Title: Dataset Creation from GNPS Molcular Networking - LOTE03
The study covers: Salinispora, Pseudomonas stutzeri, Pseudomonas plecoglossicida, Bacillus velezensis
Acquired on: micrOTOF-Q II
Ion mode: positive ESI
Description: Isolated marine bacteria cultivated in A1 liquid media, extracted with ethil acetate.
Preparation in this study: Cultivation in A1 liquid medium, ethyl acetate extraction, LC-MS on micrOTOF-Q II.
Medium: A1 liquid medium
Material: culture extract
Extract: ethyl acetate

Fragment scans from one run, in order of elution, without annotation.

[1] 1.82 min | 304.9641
303.148 | 0.41
302.008 | 0.50
300.937 | 0.31
296.999 | 0.36
285.116 | 0.24
283.941 | 0.26
278.961 | 0.24
277.955 | 0.62
273.075 | 0.34
264.932 | 0.44
263.064 | 0.34
262.032 | 0.28
260.965 | 1.00
257.036 | 0.22
207.050 | 0.27
148.848 | 0.29
111.034 | 0.31
91.051 | 0.35

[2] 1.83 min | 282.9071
257.114 | 0.35
249.083 | 0.28
242.976 | 0.23
172.958 | 0.22
119.017 | 0.23
117.972 | 0.28
95.089 | 0.35
91.046 | 1.00
90.999 | 0.09

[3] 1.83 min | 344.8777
342.182 | 0.11
328.873 | 0.11
324.248 | 0.14
322.977 | 1.00
320.073 | 0.11
319.264 | 0.13
314.974 | 0.10
305.950 | 0.11
305.167 | 0.08
304.969 | 0.90
302.156 | 0.09
297.086 | 0.17
293.010 | 0.08
278.971 | 0.11
276.147 | 0.11
255.972 | 0.15
135.052 | 0.09
112.937 | 0.13

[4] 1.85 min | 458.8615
457.296 | 0.55
433.881 | 0.44
403.123 | 0.40
388.045 | 0.38
387.127 | 0.36
366.907 | 0.43
350.882 | 1.00
348.066 | 0.32
342.890 | 0.66
338.222 | 0.40
334.913 | 0.34
322.985 | 0.81
302.105 | 0.40
291.003 | 0.46
289.982 | 0.50
289.004 | 0.34
272.159 | 0.39
258.020 | 0.33

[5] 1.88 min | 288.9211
287.212 | 0.89
261.970 | 0.86
124.951 | 0.70
98.890 | 0.43
90.981 | 1.00

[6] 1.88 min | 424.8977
423.269 | 0.18
422.155 | 0.14
408.054 | 0.13
398.174 | 0.11
381.906 | 0.15
365.202 | 0.11
358.014 | 0.13
356.893 | 0.15
351.261 | 0.12
341.978 | 0.14
330.970 | 0.12
328.215 | 0.15
307.994 | 0.16
303.131 | 0.11
301.122 | 0.18
292.209 | 0.15
289.971 | 0.14
288.915 | 1.00

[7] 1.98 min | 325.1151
323.159 | 0.41
309.042 | 0.45
308.126 | 0.43
307.166 | 0.36
296.998 | 0.56
292.093 | 0.65
287.035 | 0.46
281.940 | 0.36
274.096 | 0.34
273.958 | 0.37
273.012 | 0.42
265.233 | 0.39
260.941 | 0.33
118.068 | 0.36
110.051 | 1.00
104.059 | 0.35
97.022 | 0.44
96.038 | 0.46

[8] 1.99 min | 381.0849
379.072 | 0.13
365.121 | 0.06
351.132 | 0.08
326.134 | 0.06
324.088 | 0.06
310.113 | 0.06
288.043 | 0.06
281.074 | 0.09
264.032 | 0.09
136.060 | 1.00
123.076 | 0.08
122.088 | 0.06
120.037 | 0.08
119.033 | 0.14
109.045 | 0.07
106.038 | 0.09
95.078 | 0.07
94.980 | 0.06

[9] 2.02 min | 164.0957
149.064 | 0.15
148.065 | 0.22
136.044 | 0.11
133.046 | 0.11
123.074 | 0.23
122.055 | 0.42
121.048 | 0.91
120.040 | 1.00
119.031 | 0.54
108.041 | 0.59
107.030 | 0.13
106.043 | 0.13
105.043 | 0.15
104.039 | 0.27
96.045 | 0.27
95.051 | 0.35
94.034 | 0.85
93.023 | 0.28

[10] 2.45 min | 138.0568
120.043 | 1.00
103.990 | 0.26
92.049 | 0.28
91.048 | 0.42
73.927 | 0.18

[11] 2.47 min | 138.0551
120.044 | 1.00
118.684 | 0.11
92.044 | 0.72
91.053 | 0.07
58.441 | 0.09

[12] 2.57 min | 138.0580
121.045 | 0.62
120.142 | 0.14
120.038 | 1.00
119.025 | 0.32
104.060 | 0.16
92.044 | 0.70
91.041 | 0.62

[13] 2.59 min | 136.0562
121.872 | 0.08
120.039 | 1.00
119.968 | 0.10
92.053 | 0.31
91.860 | 0.13
91.049 | 0.75

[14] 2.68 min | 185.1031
157.126 | 0.34
149.039 | 0.40
143.058 | 0.35
126.031 | 0.35
122.053 | 0.39
118.054 | 0.27
116.063 | 0.38
114.049 | 1.00
112.064 | 0.28
111.086 | 0.46
110.030 | 0.26
109.098 | 0.41
108.085 | 0.39
107.064 | 0.31
101.020 | 0.31
93.046 | 0.24
91.049 | 0.27
86.053 | 0.20

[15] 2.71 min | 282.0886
280.086 | 0.32
279.827 | 0.14
275.037 | 0.36
272.905 | 0.24
266.023 | 0.29
204.964 | 0.37
136.055 | 0.33
121.044 | 0.54
120.032 | 0.47
109.046 | 0.50
105.071 | 0.39
99.075 | 0.68
97.025 | 0.57
92.047 | 1.00
91.037 | 0.58
89.889 | 0.08

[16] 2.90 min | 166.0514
148.040 | 0.41
138.047 | 0.34
125.060 | 0.13
124.036 | 0.33
122.985 | 0.10
122.064 | 1.00
120.063 | 0.42
108.045 | 0.38
104.041 | 0.21
95.055 | 0.19
93.061 | 0.36

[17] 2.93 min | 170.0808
125.009 | 0.05
124.087 | 0.30
123.074 | 1.00
107.071 | 0.25
105.050 | 0.31
102.029 | 0.51
98.969 | 0.25

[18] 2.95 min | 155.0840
138.090 | 0.29
128.078 | 0.24
127.084 | 0.38
115.087 | 0.17
107.029 | 0.05
100.084 | 0.53
99.086 | 1.00
98.052 | 0.22

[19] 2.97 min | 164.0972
152.028 | 0.06
136.048 | 0.08
135.072 | 0.11
123.061 | 0.19
122.060 | 0.19
121.046 | 1.00
120.042 | 0.46
119.025 | 0.12
110.056 | 0.07
108.041 | 0.30
107.031 | 0.12
105.072 | 0.21
104.042 | 0.06
99.035 | 0.07
96.042 | 0.06
94.034 | 0.51
93.026 | 0.20
91.044 | 0.07

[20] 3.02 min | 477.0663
477.069 | 0.31
404.110 | 0.38
382.102 | 0.61
381.094 | 1.00
365.107 | 0.38
363.047 | 0.30
359.056 | 0.33
349.101 | 0.24
341.007 | 0.33
328.085 | 0.23
325.078 | 0.27
324.059 | 0.39
322.053 | 0.25
320.996 | 0.51
319.045 | 0.25
311.127 | 0.26
282.028 | 0.40
280.015 | 0.23

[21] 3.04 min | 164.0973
152.042 | 0.08
150.075 | 0.05
149.061 | 0.10
123.057 | 0.19
122.051 | 0.40
121.048 | 1.00
120.040 | 0.80
119.034 | 0.18
117.044 | 0.05
110.052 | 0.05
109.015 | 0.07
108.040 | 0.48
107.033 | 0.31
106.036 | 0.10
105.056 | 0.20
95.052 | 0.12
94.033 | 0.67
93.025 | 0.24

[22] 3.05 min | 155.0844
128.085 | 0.26
127.090 | 0.81
115.105 | 0.46
109.069 | 0.28
100.089 | 0.48
99.093 | 1.00
98.056 | 0.65

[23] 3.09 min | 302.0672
302.066 | 1.00
300.069 | 0.14
289.820 | 0.07
286.220 | 0.08
285.107 | 0.17
268.086 | 0.14
258.906 | 0.03
251.083 | 0.15
151.050 | 0.18
149.075 | 0.15
133.027 | 0.27
123.076 | 0.06
120.079 | 0.13
113.024 | 0.17
111.088 | 0.14
106.016 | 0.13
100.067 | 0.16

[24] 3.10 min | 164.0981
164.095 | 0.88
162.077 | 0.15
149.067 | 0.17
123.068 | 0.19
122.054 | 0.49
121.047 | 0.97
120.044 | 0.88
119.031 | 0.74
109.052 | 0.10
108.043 | 0.80
107.036 | 0.31
105.026 | 0.15
95.060 | 0.06
94.033 | 1.00
93.026 | 0.53
92.031 | 0.10
91.006 | 0.08
83.041 | 0.06

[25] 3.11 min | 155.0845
155.087 | 0.28
128.097 | 0.17
127.084 | 0.93
120.148 | 0.03
115.104 | 0.21
111.087 | 0.14
110.048 | 0.08
108.034 | 0.15
106.147 | 0.04
100.094 | 0.14
99.085 | 1.00
98.056 | 0.44
97.998 | 0.06
97.083 | 0.25
83.060 | 0.15

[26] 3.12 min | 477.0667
404.102 | 0.38
381.089 | 1.00
379.106 | 0.10
363.903 | 0.11
362.043 | 0.17
359.029 | 0.18
340.998 | 0.21
324.089 | 0.11
323.015 | 0.28
321.995 | 0.14
320.017 | 0.19
285.926 | 0.10
281.067 | 0.16
278.018 | 0.12
270.033 | 0.11
267.076 | 0.14
261.042 | 0.12
131.106 | 0.11

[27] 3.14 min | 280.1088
280.113 | 1.00
278.125 | 0.10
271.065 | 0.17
155.072 | 0.19
149.034 | 0.33
128.043 | 0.19
127.036 | 0.37
126.049 | 0.23
122.036 | 0.25
121.026 | 0.32
120.923 | 0.09
120.142 | 0.14
120.041 | 0.25
118.084 | 0.87
107.043 | 0.18
99.029 | 0.09
98.009 | 0.12
84.939 | 0.19

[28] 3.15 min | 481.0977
404.110 | 0.30
392.060 | 0.21
381.072 | 1.00
365.114 | 0.31
363.047 | 0.46
331.006 | 0.17
328.008 | 0.35
327.045 | 0.23
326.035 | 0.26
325.110 | 0.29
317.021 | 0.23
307.025 | 0.22
302.012 | 0.16
301.032 | 0.19
283.029 | 0.30
282.012 | 0.20
267.085 | 0.26
107.077 | 0.19

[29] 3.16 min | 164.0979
164.095 | 1.00
149.065 | 0.14
137.090 | 0.05
135.063 | 0.07
123.065 | 0.27
122.059 | 0.24
121.048 | 0.89
120.040 | 0.60
119.030 | 0.15
108.044 | 0.39
107.034 | 0.24
106.027 | 0.08
105.067 | 0.12
96.050 | 0.20
95.041 | 0.09
94.034 | 0.55
93.029 | 0.29
92.020 | 0.07

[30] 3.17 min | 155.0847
140.022 | 0.15
128.054 | 0.24
127.082 | 1.00
127.006 | 0.09
97.978 | 0.05

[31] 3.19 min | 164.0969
164.093 | 0.74
162.081 | 0.07
152.056 | 0.05
149.072 | 0.08
147.082 | 0.05
123.062 | 0.10
122.051 | 0.32
121.047 | 1.00
120.039 | 0.96
119.033 | 0.50
109.044 | 0.06
108.041 | 0.23
107.030 | 0.20
105.031 | 0.10
95.036 | 0.13
94.035 | 0.56
93.031 | 0.14
92.020 | 0.07

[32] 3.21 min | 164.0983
162.075 | 0.05
149.065 | 0.10
137.073 | 0.04
131.051 | 0.04
123.072 | 0.11
122.057 | 0.29
121.049 | 1.00
120.039 | 0.81
119.033 | 0.33
108.043 | 0.30
107.029 | 0.23
106.066 | 0.06
105.090 | 0.05
105.027 | 0.15
96.048 | 0.05
95.041 | 0.08
94.032 | 0.36
93.027 | 0.20

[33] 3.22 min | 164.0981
162.071 | 0.08
152.031 | 0.07
149.065 | 0.17
124.065 | 0.07
123.063 | 0.18
122.054 | 0.39
121.049 | 1.00
120.042 | 0.87
119.034 | 0.39
109.035 | 0.16
108.043 | 0.25
107.042 | 0.24
106.042 | 0.19
105.054 | 0.14
96.049 | 0.17
94.034 | 0.66
93.029 | 0.14
92.017 | 0.07

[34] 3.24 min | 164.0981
150.083 | 0.05
149.069 | 0.14
137.083 | 0.05
135.031 | 0.04
123.064 | 0.21
122.055 | 0.37
121.045 | 1.00
120.042 | 0.86
119.026 | 0.29
110.070 | 0.04
109.052 | 0.06
108.045 | 0.29
107.033 | 0.21
105.052 | 0.06
96.046 | 0.05
95.051 | 0.14
94.033 | 0.59
93.029 | 0.30

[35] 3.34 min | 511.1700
427.172 | 0.07
420.060 | 0.06
415.069 | 0.07
394.085 | 0.13
386.088 | 0.06
366.035 | 0.08
336.029 | 0.07
326.096 | 0.08
315.017 | 0.07
294.071 | 0.06
293.024 | 0.06
283.049 | 0.06
269.073 | 0.31
268.081 | 0.14
267.081 | 1.00
256.999 | 0.07
125.064 | 0.07
121.106 | 0.06

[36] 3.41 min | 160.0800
133.075 | 0.29
131.071 | 0.17
130.064 | 1.00
129.058 | 0.19
124.145 | 0.05
119.911 | 0.02
118.058 | 0.06
117.053 | 0.14
115.051 | 0.85
114.036 | 0.19
106.958 | 0.11
105.066 | 0.14
103.047 | 0.23

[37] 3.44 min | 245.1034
181.098 | 0.40
153.098 | 0.07
137.086 | 0.03
132.104 | 0.05
126.063 | 0.15
125.067 | 1.00
124.112 | 0.04
121.070 | 0.05
120.081 | 0.04
116.101 | 0.04
110.083 | 0.08
108.070 | 0.05
107.043 | 0.07
103.047 | 0.05
102.042 | 0.04
101.033 | 0.03
98.054 | 0.15
97.073 | 0.03

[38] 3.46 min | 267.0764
267.079 | 1.00
209.926 | 0.20
135.053 | 0.15
134.051 | 0.53
120.040 | 0.31
113.084 | 0.41
112.105 | 0.26
110.057 | 0.06
107.051 | 0.08
106.059 | 0.44
105.050 | 0.31
99.042 | 0.33
96.072 | 0.05
88.024 | 0.31

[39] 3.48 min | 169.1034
140.071 | 0.23
137.075 | 0.18
126.048 | 0.15
125.111 | 0.29
123.061 | 0.20
121.073 | 0.04
110.056 | 0.21
107.055 | 0.25
98.057 | 1.00
97.073 | 0.18
96.072 | 0.56
94.057 | 0.39

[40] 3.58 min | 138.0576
121.048 | 0.11
120.044 | 1.00
105.899 | 0.13
93.046 | 0.13
92.038 | 0.24
91.955 | 0.05
91.052 | 0.04

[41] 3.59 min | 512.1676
434.021 | 0.01
417.341 | 0.01
385.024 | 0.01
377.065 | 0.02
372.964 | 0.01
365.133 | 0.01
357.078 | 0.01
355.055 | 0.01
346.030 | 0.01
340.023 | 0.01
324.025 | 0.02
317.022 | 0.02
284.049 | 0.03
283.047 | 0.03
270.139 | 0.02
269.083 | 0.14
268.076 | 0.35
267.076 | 1.00

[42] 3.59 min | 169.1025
167.068 | 0.14
122.053 | 0.10
121.071 | 0.09
113.063 | 0.14
104.036 | 0.11
99.051 | 0.26
98.050 | 1.00
97.064 | 0.18
96.070 | 0.34
95.071 | 0.14

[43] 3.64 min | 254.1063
254.103 | 1.00
168.048 | 0.06
150.085 | 0.21
145.042 | 0.65
137.018 | 0.13
133.036 | 0.19
127.036 | 0.71
113.103 | 0.17
110.062 | 0.21
109.048 | 0.50
107.059 | 0.50
105.105 | 0.26
103.015 | 0.28
102.041 | 0.25
99.094 | 0.21
99.047 | 0.30
96.047 | 0.25
94.048 | 0.28

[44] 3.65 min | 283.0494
281.095 | 1.00
266.128 | 0.20
195.929 | 0.10
133.099 | 0.17
133.024 | 0.23
130.060 | 0.28
129.105 | 0.11
123.058 | 0.35
121.118 | 0.10
117.975 | 0.19

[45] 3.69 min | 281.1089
279.138 | 0.54
265.083 | 0.51
239.043 | 0.71
133.065 | 0.54
123.094 | 1.00
122.102 | 0.48
121.018 | 0.20
107.044 | 0.49
92.053 | 0.68
91.046 | 0.65

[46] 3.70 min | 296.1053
296.109 | 1.00
294.094 | 0.20
278.133 | 0.14
277.117 | 0.17
273.038 | 0.13
263.103 | 0.23
257.250 | 0.15
257.016 | 0.16
152.025 | 0.20
145.052 | 0.13
123.082 | 0.13
122.072 | 0.18
119.033 | 0.16
113.960 | 0.17
109.032 | 0.15
98.059 | 0.13
95.076 | 0.18
92.022 | 0.26

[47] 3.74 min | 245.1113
182.100 | 0.03
181.100 | 0.26
153.104 | 0.03
126.072 | 0.04
125.068 | 1.00
123.062 | 0.01
110.071 | 0.01
99.057 | 0.03
98.054 | 0.12
97.062 | 0.02

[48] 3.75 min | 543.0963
543.096 | 1.00
480.082 | 0.09
449.169 | 0.11
376.052 | 0.10
364.978 | 0.12
353.986 | 0.09
340.025 | 0.35
334.029 | 0.13
331.980 | 0.09
324.079 | 0.10
319.078 | 0.12
317.019 | 0.37
300.091 | 0.10
298.104 | 0.16
297.116 | 0.18
296.100 | 0.48
204.091 | 0.10
96.064 | 0.10

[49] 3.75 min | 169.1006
141.092 | 0.19
134.057 | 0.09
125.063 | 0.10
124.066 | 0.23
108.040 | 0.12
106.066 | 0.15
99.062 | 0.10
98.054 | 1.00
97.865 | 0.08
97.075 | 0.12
96.072 | 0.94
95.911 | 0.10
95.052 | 0.17
94.057 | 0.24

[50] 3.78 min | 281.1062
281.107 | 1.00
279.109 | 0.02
263.150 | 0.07
263.032 | 0.04
258.729 | 0.04
135.061 | 0.04
130.059 | 0.03
123.075 | 0.17
122.061 | 0.08
121.034 | 0.03
120.066 | 0.03
119.117 | 0.04
118.060 | 0.02
109.044 | 0.03
108.035 | 0.04
106.052 | 0.07
101.072 | 0.03
96.038 | 0.04

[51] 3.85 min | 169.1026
125.098 | 0.09
120.089 | 0.03
114.086 | 0.06
113.119 | 0.11
113.053 | 0.02
109.070 | 0.11
107.059 | 0.25
106.063 | 0.05
105.040 | 0.26
104.047 | 0.13
102.987 | 0.06
100.070 | 0.05
98.054 | 1.00
96.067 | 0.11
93.997 | 0.02

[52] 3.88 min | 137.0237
120.040 | 1.00
118.637 | 0.04
94.500 | 0.07
92.043 | 0.26

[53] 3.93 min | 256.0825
193.080 | 0.02
150.059 | 0.02
139.037 | 0.03
137.022 | 0.35
122.050 | 0.02
120.061 | 0.24
115.959 | 0.03
111.989 | 0.02
111.039 | 0.02
109.025 | 0.26
108.043 | 0.03
107.010 | 0.26
104.049 | 0.04
103.058 | 0.06
102.051 | 1.00
100.081 | 0.04
99.043 | 0.03
96.004 | 0.03

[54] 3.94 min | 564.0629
465.149 | 0.47
402.009 | 0.47
400.997 | 0.57
379.041 | 0.93
344.974 | 0.69
339.005 | 0.53
326.942 | 0.63
325.944 | 0.54
323.220 | 0.49
315.988 | 0.47
314.065 | 0.44
311.221 | 0.48
310.002 | 1.00
308.970 | 0.46
301.063 | 0.62
282.090 | 0.48
281.031 | 0.57
267.958 | 0.48

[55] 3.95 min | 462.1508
446.137 | 0.09
444.182 | 0.11
345.066 | 0.11
311.060 | 0.10
309.059 | 0.09
303.094 | 0.10
300.118 | 0.11
288.022 | 0.10
285.987 | 0.09
283.094 | 0.10
282.095 | 1.00
277.121 | 0.11
273.131 | 0.09
265.966 | 0.10
264.085 | 0.13
262.058 | 0.11
234.103 | 0.10
102.052 | 0.23

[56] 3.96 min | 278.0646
276.134 | 0.29
262.110 | 0.23
261.075 | 0.26
154.036 | 0.41
152.964 | 0.63
149.032 | 0.63
141.880 | 0.16
136.071 | 0.30
125.076 | 0.51
123.081 | 0.41
122.067 | 0.26
121.020 | 0.77
120.044 | 1.00
118.903 | 0.15
116.078 | 0.24
111.064 | 0.25
107.040 | 0.66
100.059 | 0.23

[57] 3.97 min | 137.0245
120.039 | 1.00
95.002 | 0.02
92.044 | 0.32
91.050 | 0.34

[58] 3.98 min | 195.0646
179.787 | 0.13
177.038 | 0.12
135.085 | 0.11
134.056 | 0.31
132.032 | 0.14
123.010 | 0.12
121.101 | 0.19
116.107 | 0.16
107.947 | 0.15
104.027 | 0.13
101.014 | 0.20
100.071 | 1.00
97.058 | 0.20
96.037 | 0.23
95.053 | 0.09
94.033 | 0.19
93.040 | 0.21
86.028 | 0.16

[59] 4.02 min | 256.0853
138.024 | 0.10
137.021 | 0.44
135.131 | 0.02
127.033 | 0.03
120.061 | 0.15
119.000 | 0.02
110.020 | 0.03
109.026 | 0.33
108.012 | 0.05
107.008 | 0.29
106.033 | 0.01
103.053 | 0.07
102.051 | 1.00
100.070 | 0.02
97.040 | 0.02
94.024 | 0.02
92.045 | 0.02
81.030 | 0.02

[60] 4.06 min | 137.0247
133.898 | 0.03
121.025 | 0.11
120.036 | 1.00
97.063 | 0.09
92.044 | 0.44
91.048 | 0.14

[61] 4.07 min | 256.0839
244.022 | 0.01
138.023 | 0.04
137.023 | 0.64
135.089 | 0.02
135.026 | 0.02
127.035 | 0.03
125.055 | 0.03
123.089 | 0.01
121.065 | 0.04
120.062 | 0.21
112.026 | 0.02
109.024 | 0.23
108.016 | 0.02
107.009 | 0.32
103.057 | 0.11
102.050 | 1.00
100.066 | 0.02
92.067 | 0.01

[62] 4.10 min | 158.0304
140.014 | 0.03
128.912 | 0.01
120.024 | 0.03
115.945 | 0.01
115.027 | 0.03
114.024 | 0.16
113.026 | 1.00
112.902 | 0.02
112.018 | 0.56
111.924 | 0.01
104.048 | 0.03
99.013 | 0.03
97.037 | 0.03
96.035 | 0.02
92.050 | 0.03
89.041 | 0.02
84.996 | 0.02
66.938 | 0.01

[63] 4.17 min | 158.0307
140.013 | 0.08
130.056 | 0.01
118.064 | 0.01
116.008 | 0.02
115.021 | 0.08
114.022 | 0.08
113.957 | 0.01
113.026 | 1.00
112.143 | 0.01
112.019 | 0.82
111.901 | 0.02
106.996 | 0.01
99.000 | 0.03
97.994 | 0.07
97.064 | 0.02
97.019 | 0.02
96.019 | 0.02
94.992 | 0.02

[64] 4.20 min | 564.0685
562.470 | 0.37
446.026 | 0.39
445.020 | 0.79
426.987 | 0.35
400.983 | 1.00
398.982 | 0.30
382.988 | 0.49
343.963 | 0.54
326.034 | 0.45
325.952 | 0.85
311.001 | 0.35
309.999 | 0.41
306.078 | 0.31
298.112 | 0.31
297.074 | 0.30
290.099 | 0.32
265.981 | 0.47
137.017 | 0.44

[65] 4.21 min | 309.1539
309.152 | 1.00
307.134 | 0.02
291.170 | 0.04
283.079 | 0.02
282.991 | 0.02
280.157 | 0.06
279.141 | 0.39
256.002 | 0.03
172.077 | 0.02
165.106 | 0.03
151.042 | 0.02
145.050 | 0.02
137.078 | 0.03
134.062 | 0.03
127.045 | 0.02
121.071 | 0.02
113.042 | 0.04
107.055 | 0.04

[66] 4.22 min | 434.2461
434.244 | 1.00
393.293 | 0.09
357.126 | 0.12
340.036 | 0.12
336.066 | 0.09
326.031 | 0.09
320.002 | 0.08
278.119 | 0.12
263.158 | 0.19
260.093 | 0.11
170.117 | 0.10
128.033 | 0.11
114.092 | 0.17
110.051 | 0.09
104.017 | 0.09
102.046 | 0.28
100.072 | 0.09
86.071 | 0.08

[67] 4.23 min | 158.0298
158.026 | 0.14
140.007 | 0.02
115.024 | 0.02
114.031 | 0.08
113.026 | 1.00
112.018 | 0.96
111.899 | 0.01
99.012 | 0.01
98.004 | 0.02
97.018 | 0.02
96.041 | 0.02
95.995 | 0.02

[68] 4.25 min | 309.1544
309.152 | 1.00
291.131 | 0.01
280.149 | 0.09
279.142 | 0.25
278.058 | 0.01
276.113 | 0.03
266.987 | 0.01
195.027 | 0.01
164.100 | 0.01
162.081 | 0.02
145.043 | 0.01
127.035 | 0.02
123.074 | 0.05
122.066 | 0.03
112.013 | 0.02
110.060 | 0.02
100.064 | 0.04
91.045 | 0.01

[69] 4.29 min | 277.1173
259.052 | 0.08
258.203 | 0.07
231.110 | 0.07
149.030 | 0.07
142.084 | 0.06
137.071 | 0.10
136.078 | 0.10
134.057 | 0.06
122.046 | 0.06
121.083 | 0.06
120.084 | 0.07
119.049 | 0.09
110.051 | 0.07
107.119 | 0.09
107.045 | 1.00
103.049 | 0.15
97.960 | 0.08
91.051 | 0.12

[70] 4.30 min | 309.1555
293.137 | 0.04
291.141 | 0.07
281.135 | 0.03
280.147 | 0.24
279.143 | 1.00
278.970 | 0.04
276.100 | 0.04
266.995 | 0.03
180.839 | 0.03
164.100 | 0.04
152.036 | 0.03
134.059 | 0.06
130.063 | 0.04
123.069 | 0.16
122.069 | 0.24
107.054 | 0.07
105.051 | 0.03
98.052 | 0.03

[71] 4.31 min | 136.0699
120.039 | 1.00
119.971 | 0.06
96.031 | 0.30
92.046 | 0.67
91.049 | 0.36

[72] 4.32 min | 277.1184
249.106 | 0.06
190.050 | 0.04
177.028 | 0.07
168.155 | 0.04
149.070 | 0.06
136.072 | 0.11
125.101 | 0.05
121.027 | 0.06
119.045 | 0.08
116.065 | 0.04
114.052 | 0.21
110.064 | 0.07
109.001 | 0.05
108.050 | 0.09
107.047 | 1.00
103.060 | 0.05
92.058 | 0.06
91.044 | 0.59

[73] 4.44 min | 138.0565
138.058 | 0.14
122.074 | 0.11
121.067 | 0.19
120.925 | 0.08
120.040 | 1.00
109.076 | 0.40
107.061 | 0.26
96.056 | 0.27
94.050 | 0.21
93.051 | 0.17
92.049 | 0.50
87.884 | 0.07

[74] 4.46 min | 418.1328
416.235 | 1.00
401.123 | 0.13
400.121 | 0.27
398.240 | 0.09
383.114 | 0.12
382.115 | 0.26
354.106 | 0.09
334.092 | 0.30
329.173 | 0.07
301.032 | 0.07
271.149 | 0.08
264.107 | 0.17
245.139 | 0.07
139.004 | 0.07
137.017 | 0.17
118.057 | 0.11
110.059 | 0.09
105.062 | 0.08
